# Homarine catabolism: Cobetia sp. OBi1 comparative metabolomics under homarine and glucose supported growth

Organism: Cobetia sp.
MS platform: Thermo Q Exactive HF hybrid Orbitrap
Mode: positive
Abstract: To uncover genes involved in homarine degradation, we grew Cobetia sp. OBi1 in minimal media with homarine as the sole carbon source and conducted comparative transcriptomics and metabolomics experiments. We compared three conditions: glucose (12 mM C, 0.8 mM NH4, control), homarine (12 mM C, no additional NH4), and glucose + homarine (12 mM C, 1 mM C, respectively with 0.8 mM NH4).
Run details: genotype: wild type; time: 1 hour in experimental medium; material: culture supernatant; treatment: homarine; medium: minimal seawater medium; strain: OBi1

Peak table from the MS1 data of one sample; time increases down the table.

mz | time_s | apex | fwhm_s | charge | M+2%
390.145 | 860 | 2.8e4 | 8 | - | -
94.546 | 861 | 8.3e4 | 6 | - | -
83.086 | 861 | 5.0e4 | 57 | - | -
270.149 | 861 | 3.6e4 | 10 | - | -
461.929 | 861 | 2.9e4 | 14 | - | -
363.961 | 861 | 2.8e4 | 10 | - | -
442.884 | 861 | 2.6e4 | 8 | - | -
281.920 | 861 | 2.4e4 | 7 | - | -
477.906 | 861 | 2.3e4 | 7 | - | -
446.930 | 861 | 2.1e4 | 8 | - | -
227.870 | 861 | 2.1e4 | 33 | - | -
285.005 | 861 | 2.0e4 | 17 | - | -
224.979 | 862 | 1.4e5 | 13 | 1 | 14
322.947 | 862 | 6.2e4 | 9 | - | -
284.004 | 862 | 5.4e4 | 13 | - | -
223.945 | 863 | 4.4e4 | 11 | - | -
299.981 | 863 | 3.6e4 | 11 | - | -
348.968 | 863 | 3.3e4 | 12 | - | -
242.978 | 863 | 2.7e4 | 17 | - | -
258.955 | 863 | 2.5e4 | 13 | - | -
282.970 | 864 | 5.3e4 | 12 | 1 | 34
286.001 | 864 | 2.1e4 | 7 | - | -
357.972 | 864 | 2.0e4 | 4 | - | -
298.947 | 866 | 2.5e4 | 7 | - | -
124.038 | 867 | 3.0e4 | 11 | - | -
164.137 | 867 | 2.7e4 | 41 | - | -
180.110 | 868 | 2.7e4 | 36 | - | -
118.035 | 868 | 2.6e4 | 64 | - | -
324.077 | 868 | 2.1e4 | 17 | - | -
71.061 | 869 | 1.6e5 | 7 | - | -
125.091 | 869 | 2.1e4 | 121 | - | -
96.056 | 869 | 6.5e4 | 24 | - | -
259.148 | 869 | 5.3e4 | 39 | - | -
236.074 | 869 | 3.3e4 | 25 | - | -
159.031 | 869 | 2.9e4 | 22 | - | -
216.095 | 869 | 2.7e4 | 14 | - | -
70.041 | 869 | 2.5e4 | 21 | - | -
137.071 | 869 | 2.5e4 | 54 | - | -
136.062 | 869 | 2.4e4 | 137 | - | -
312.041 | 869 | 2.4e4 | 39 | - | -
